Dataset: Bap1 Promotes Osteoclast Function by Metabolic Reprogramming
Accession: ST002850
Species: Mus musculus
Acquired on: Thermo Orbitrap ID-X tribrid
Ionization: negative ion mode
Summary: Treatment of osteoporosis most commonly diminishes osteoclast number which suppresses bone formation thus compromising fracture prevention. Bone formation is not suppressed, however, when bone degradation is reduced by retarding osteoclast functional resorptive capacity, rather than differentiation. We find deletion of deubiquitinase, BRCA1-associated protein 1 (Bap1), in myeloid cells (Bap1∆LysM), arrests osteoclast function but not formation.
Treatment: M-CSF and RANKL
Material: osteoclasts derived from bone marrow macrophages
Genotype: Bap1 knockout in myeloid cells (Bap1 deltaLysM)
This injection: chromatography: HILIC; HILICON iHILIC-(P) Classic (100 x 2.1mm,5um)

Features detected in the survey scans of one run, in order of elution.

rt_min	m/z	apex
7.10	158.046	3.2e3
7.10	360.141	2.9e3
7.10	411.018	2.8e3
7.10	430.206	2.3e3
7.10	103.999	2.3e3
7.10	241.012	2.0e3
7.10	356.999	1.9e3
7.13	189.052	2.1e4
7.13	337.082	2.9e3
7.13	560.141	2.7e3
7.13	145.062	2.5e3
7.13	104.035	1.6e3
7.13	320.042	1.4e3
7.17	128.035	3.8e4
7.17	116.035	2.6e4
7.17	166.054	2.6e4
7.17	469.544	1.8e4
7.17	87.009	1.4e4
7.17	261.038	1.3e4
7.17	174.957	1.1e4
7.17	156.946	8.5e3
7.17	346.125	7.2e3
7.17	92.025	6.3e3
7.17	237.125	5.0e3
7.17	170.997	4.2e3
7.17	234.914	3.9e3
7.17	252.925	3.2e3
7.17	272.883	3.2e3
7.17	122.907	3.2e3
7.17	176.020	2.0e3
7.17	747.262	2.0e3
7.17	232.130	1.9e3
7.17	412.146	1.7e3
7.17	213.150	1.5e3
7.17	158.009	1.4e3
7.17	172.025	1.4e3
7.17	171.031	1.4e3
7.17	325.184	1.2e3
7.20	130.087	2.2e4
7.20	154.947	8.9e3
7.20	132.030	8.7e3
7.20	503.162	8.5e3
7.20	172.958	8.4e3
7.20	160.025	7.9e3
7.20	449.153	3.6e3
7.20	372.116	3.5e3
7.20	174.041	3.2e3
7.20	168.991	3.1e3
7.20	204.063	2.7e3
7.20	133.052	1.9e3
7.20	651.097	1.8e3
7.20	132.868	1.7e3
7.20	158.944	1.5e3
7.20	134.865	1.3e3
7.20	285.271	1.2e3
7.23	74.025	2.6e4
7.23	80.965	1.1e4
7.23	96.977	9.3e3
7.23	250.057	3.8e3
7.23	304.034	3.0e3
7.23	221.155	2.7e3
7.23	609.075	2.3e3
7.23	103.004	1.7e3
7.23	188.020	1.4e3
7.23	215.056	1.4e3
7.23	184.061	1.4e3
7.26	294.179	3.6e3
7.26	467.035	3.4e3
7.26	195.906	3.0e3
7.26	126.020	2.1e3
7.29	194.906	2.5e4
7.29	116.928	2.4e4
7.29	289.033	1.7e4
7.29	535.038	8.0e3
7.29	235.954	7.1e3
7.29	266.088	6.4e3
7.29	147.030	6.1e3
7.29	398.131	3.4e3
7.29	276.932	2.9e3
7.29	260.125	2.6e3
7.29	143.108	2.4e3
7.29	240.018	2.4e3
7.29	133.052	1.7e3
7.29	173.045	1.7e3
7.29	123.020	1.6e3
7.29	241.060	1.6e3
7.29	131.046	1.5e3
7.29	156.041	1.4e3
7.29	232.925	1.4e3
7.29	262.953	1.4e3
7.29	243.124	1.4e3
7.29	155.947	1.4e3
7.29	146.036	1.3e3
7.29	99.028	1.3e3
7.32	88.040	3.2e4
7.32	112.052	3.0e4
7.32	166.054	2.9e4
7.32	121.041	1.7e4
7.32	100.986	1.7e4
7.32	294.083	1.5e4
7.32	175.036	1.1e4
7.32	336.051	1.1e4
7.32	319.043	7.6e3
7.32	530.171	6.4e3
7.32	96.009	5.6e3
7.32	221.060	5.2e3
7.32	98.967	4.0e3
7.32	96.985	2.6e3
7.32	453.076	2.1e3
7.32	344.110	2.1e3
7.32	242.176	1.8e3
7.32	238.109	1.8e3
7.32	135.971	1.5e3
7.32	190.018	1.3e3
7.32	153.067	1.3e3
7.32	108.020	1.2e3
7.36	629.136	2.1e4
7.36	587.029	1.4e4
7.36	609.009	1.3e3
7.39	91.040	1.1e4
7.39	685.003	2.5e3
7.39	149.009	1.7e3
7.39	397.130	1.3e3
7.42	130.087	2.3e4
7.42	111.020	8.5e3
7.42	324.037	7.1e3
7.42	362.035	4.7e3
7.42	282.522	4.1e3
7.42	649.083	3.9e3
7.42	283.098	2.5e3
7.42	107.036	1.9e3
7.42	493.206	1.9e3
7.42	148.044	1.8e3
7.42	278.034	1.4e3
7.42	277.129	1.4e3
7.42	255.241	1.3e3
7.42	197.958	1.2e3
7.42	202.079	1.2e3
7.45	93.010	3.7e4
7.45	384.033	2.3e4
7.45	180.522	1.5e4
7.45	363.048	1.4e4
7.45	174.957	1.4e4
7.45	156.946	1.0e4
7.45	469.052	9.5e3
7.45	147.030	5.7e3
7.45	282.085	4.7e3
7.45	440.029	4.2e3
7.45	282.252	2.4e3
7.45	90.514	2.3e3
7.45	132.057	2.1e3
7.45	77.014	1.9e3
7.45	90.513	1.9e3
7.45	270.102	1.5e3
7.45	115.062	1.4e3
7.45	152.046	1.4e3
7.48	121.041	1.8e4
7.48	289.116	9.6e3
7.48	362.038	7.1e3
7.48	285.132	6.6e3
7.48	460.029	6.5e3
7.48	202.120	4.6e3
7.48	184.002	4.1e3
7.48	406.014	2.7e3
7.48	245.093	2.3e3
7.48	482.009	2.2e3
7.48	400.006	2.0e3
7.48	155.071	2.0e3
7.48	227.165	1.6e3
7.48	296.123	1.5e3
7.48	259.119	1.3e3
7.51	129.019	3.1e4
7.51	85.030	9.7e3
7.51	111.009	8.3e3
7.51	152.072	1.4e3
7.54	270.029	2.2e4
7.54	121.041	1.7e4
7.54	121.030	6.1e3
7.54	235.954	3.4e3
7.54	469.555	2.6e3
7.54	173.013	1.7e3
7.54	183.103	1.2e3
7.57	124.007	1.6e4
7.57	154.966	9.6e3
7.57	96.977	8.6e3
7.57	138.971	4.4e3
7.57	173.497	4.0e3
7.57	206.067	1.9e3
7.57	168.050	1.4e3
7.61	116.928	2.8e4
7.61	101.025	1.1e4
7.61	918.336	3.3e3
7.61	536.068	2.4e3
7.61	170.082	1.5e3
7.64	128.035	3.3e4
7.64	300.040	2.3e4
7.64	121.041	1.6e4
7.64	156.946	1.3e4
7.64	425.081	7.2e3
7.64	241.060	4.7e3
7.64	198.954	4.5e3
7.64	424.977	4.0e3
7.64	457.071	2.9e3
7.64	138.987	1.9e3
7.64	94.993	1.9e3
7.64	141.030	1.6e3
7.64	356.989	1.2e3
7.67	312.008	1.5e4
7.67	210.972	8.8e3
7.67	390.981	8.3e3
7.67	200.994	3.3e3
7.67	166.957	3.0e3
7.67	389.985	2.6e3
7.67	186.965	2.2e3
7.67	270.939	1.6e3
7.67	156.030	1.4e3
7.67	196.939	1.4e3
7.70	288.950	6.6e3
7.70	275.089	4.2e3
7.70	118.999	3.7e3
7.70	94.983	1.9e3
7.70	110.970	1.9e3
7.70	209.976	1.6e3
7.70	122.968	1.4e3
7.70	318.095	1.2e3
7.73	99.020	2.1e4
7.73	100.986	1.9e4
7.73	91.030	1.7e4
7.73	262.953	1.3e4
7.73	243.062	1.0e4
7.73	261.073	8.6e3
7.73	99.926	7.2e3
7.73	118.942	5.3e3
7.73	171.910	4.5e3
7.73	652.174	3.5e3
7.73	88.990	2.7e3
7.73	314.004	1.7e3
7.73	132.995	1.5e3
7.76	89.025	2.8e4
7.76	190.036	1.6e4
7.76	94.980	1.1e4
7.76	146.046	1.1e4
7.76	266.034	4.1e3
7.76	98.967	4.0e3
7.76	868.286	3.0e3
7.76	134.895	1.9e3
7.76	130.062	1.2e3
7.80	116.928	2.9e4
7.80	489.056	1.4e4
7.80	203.104	6.4e3
7.80	468.560	6.2e3
7.80	247.057	5.8e3
7.80	147.030	4.4e3
7.80	236.024	4.0e3
7.80	868.299	3.5e3
7.83	489.058	9.6e3
7.83	94.982	5.7e3
7.83	95.952	3.7e3
7.83	218.944	2.0e3
7.83	134.916	1.9e3
7.86	194.926	1.4e4
7.86	216.910	1.4e4
7.86	96.963	1.3e4
7.86	505.991	1.2e4
7.86	338.067	4.5e3
7.86	79.957	3.3e3
7.86	196.885	2.9e3
7.86	527.957	2.7e3
7.86	156.927	2.3e3
7.86	238.891	1.7e3
7.86	272.924	1.6e3
7.89	196.923	3.6e4
7.89	118.942	2.4e4
7.89	98.964	1.6e4
7.89	97.959	1.4e4
7.89	196.932	6.2e3
7.89	195.927	5.2e3
7.89	336.859	3.7e3
7.89	314.878	2.0e3
7.89	303.131	1.5e3
7.89	218.905	1.2e3
7.92	174.937	2.7e4
7.92	194.937	5.3e3
7.92	117.929	2.3e3
7.92	630.632	2.3e3
7.92	180.942	1.6e3
7.92	175.937	1.2e3
7.95	588.075	1.6e4
7.95	252.915	1.2e4
7.95	840.040	4.6e3
7.95	665.217	3.5e3
7.95	82.453	2.9e3
7.95	96.967	1.8e3
7.95	254.009	1.8e3
7.99	309.507	1.8e4
7.99	270.926	1.2e4
7.99	634.070	3.6e3
7.99	665.210	3.6e3
7.99	260.125	3.5e3
7.99	457.539	3.3e3
7.99	293.534	2.9e3
7.99	764.053	2.7e3
7.99	242.115	2.7e3
7.99	310.008	2.4e3
7.99	158.934	1.7e3
8.02	194.906	2.3e4
8.02	130.087	1.9e4
8.02	402.011	1.6e4
8.02	488.563	7.3e3
8.02	275.089	7.1e3
8.02	288.132	4.3e3
8.02	272.883	3.0e3
8.02	170.997	2.9e3
8.02	691.184	2.9e3
8.02	195.906	2.6e3
8.02	154.087	2.3e3
8.02	143.916	1.5e3
8.02	255.225	1.4e3
8.05	174.957	3.3e4
8.05	83.025	2.7e4
8.05	116.035	1.5e4
8.05	67.905	1.0e4
8.05	243.062	3.7e3
8.08	261.073	3.1e4
8.08	121.041	2.4e4
8.08	123.902	2.2e4
8.08	229.047	2.2e4
8.08	271.057	1.9e4
8.08	143.035	7.6e3
8.08	147.030	6.2e3
8.08	137.036	4.4e3
8.08	308.099	3.5e3
8.08	655.108	3.4e3
8.08	171.066	2.8e3
8.08	129.039	2.7e3
8.08	158.082	2.7e3
8.08	115.076	2.6e3
8.08	185.118	2.4e3
8.08	151.051	2.2e3
8.08	133.051	2.1e3
8.08	140.047	2.0e3
8.08	144.057	2.0e3
8.08	731.095	1.8e3
8.08	172.063	1.7e3
8.08	179.056	1.6e3
8.08	259.119	1.4e3
8.11	112.052	2.9e4
8.11	293.176	2.3e4
8.11	166.054	2.2e4
8.11	101.024	1.6e4
8.11	155.002	1.5e4
8.11	173.497	1.5e4
8.11	113.036	1.5e4
8.11	611.120	1.3e4
8.11	116.072	1.3e4
8.11	68.017	1.3e4
8.11	82.041	1.2e4
8.11	68.017	1.1e4
8.11	142.051	8.7e3
8.11	157.123	6.7e3
8.11	253.217	6.6e3
8.11	241.217	6.4e3
8.11	152.788	6.1e3
8.11	426.022	5.8e3
8.11	68.014	5.5e3
8.11	611.198	4.9e3
8.11	141.021	4.7e3
8.11	248.061	4.5e3
8.11	144.030	4.2e3
8.11	669.061	4.2e3
8.11	333.534	3.9e3
8.11	68.128	3.8e3
8.11	305.082	3.8e3
8.11	224.983	3.7e3
8.11	185.082	3.5e3
8.11	112.999	3.5e3
8.11	171.139	3.3e3
8.11	138.031	3.3e3
8.11	221.155	3.2e3
8.11	74.991	3.1e3
8.11	304.079	2.9e3
8.11	213.186	2.8e3
8.11	157.052	2.7e3
8.11	119.035	2.7e3
8.11	159.103	2.6e3
8.11	194.869	2.5e3
8.11	120.045	2.5e3
8.11	169.087	2.5e3
8.11	202.079	2.4e3
8.11	196.867	2.3e3
8.11	336.039	2.3e3
8.11	199.098	2.3e3
8.11	239.140	2.2e3
8.11	138.056	2.2e3
8.11	70.348	2.2e3
8.11	242.176	2.2e3
8.11	143.046	2.1e3
8.11	154.051	2.0e3
8.11	94.979	2.0e3
8.11	213.150	2.0e3
